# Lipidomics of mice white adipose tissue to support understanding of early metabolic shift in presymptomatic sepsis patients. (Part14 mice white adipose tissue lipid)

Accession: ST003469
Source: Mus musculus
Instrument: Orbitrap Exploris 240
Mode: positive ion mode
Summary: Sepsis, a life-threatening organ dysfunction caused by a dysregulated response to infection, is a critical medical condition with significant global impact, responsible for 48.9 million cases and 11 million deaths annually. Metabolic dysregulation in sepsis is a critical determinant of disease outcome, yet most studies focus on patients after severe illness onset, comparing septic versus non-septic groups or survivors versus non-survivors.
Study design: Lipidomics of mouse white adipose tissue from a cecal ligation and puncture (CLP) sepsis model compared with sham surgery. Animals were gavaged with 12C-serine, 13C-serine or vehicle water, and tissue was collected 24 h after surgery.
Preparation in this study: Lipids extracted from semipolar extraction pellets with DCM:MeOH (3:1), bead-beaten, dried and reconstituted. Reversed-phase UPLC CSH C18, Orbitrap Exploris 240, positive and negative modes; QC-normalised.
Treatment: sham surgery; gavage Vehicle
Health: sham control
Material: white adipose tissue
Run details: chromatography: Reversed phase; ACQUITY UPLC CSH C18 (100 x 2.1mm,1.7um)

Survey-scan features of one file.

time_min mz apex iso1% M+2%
10.65 608.388 3.0e5 - -
10.66 721.508 7.0e5 - -
10.66 925.271 5.1e5 - -
10.67 670.241 3.9e5 - -
10.69 1049.200 4.8e5 - -
10.70 707.496 1.2e6 - -
10.70 694.496 8.5e5 - -
10.70 1072.234 4.0e5 - -
10.70 927.256 3.3e5 - -
10.71 1102.266 3.4e5 - -
10.72 794.569 8.8e5 57 -
10.72 526.431 3.0e5 - -
10.73 748.586 5.8e5 - -
10.73 796.622 2.5e5 - -
10.73 684.203 2.4e5 - -
10.79 537.535 4.9e5 - -
10.79 610.625 4.2e5 45 -
10.79 878.246 2.5e5 76 65
10.82 1012.262 6.9e5 89 93
10.83 1043.291 2.6e5 79 42
10.85 540.535 3.9e5 - -
10.92 862.251 3.9e5 - -
10.92 864.249 2.9e5 - -
10.92 1073.236 2.9e5 82 65
10.92 1072.232 2.4e5 - -
10.93 1042.329 3.4e5 - -
10.93 440.358 2.3e5 - -
10.94 613.481 2.2e6 - -
10.94 744.590 3.3e5 38 -
10.94 468.389 2.3e5 - -
10.95 1230.990 7.6e5 - -
10.95 685.489 2.5e5 - -
10.96 678.549 1.5e6 54 -
10.96 279.232 8.7e5 - -
10.96 707.483 7.5e5 - -
10.96 655.498 3.8e5 - -
10.96 337.261 2.9e5 - -
10.96 615.485 2.8e5 - -
10.97 610.530 1.2e6 - -
10.97 649.560 7.4e5 57 -
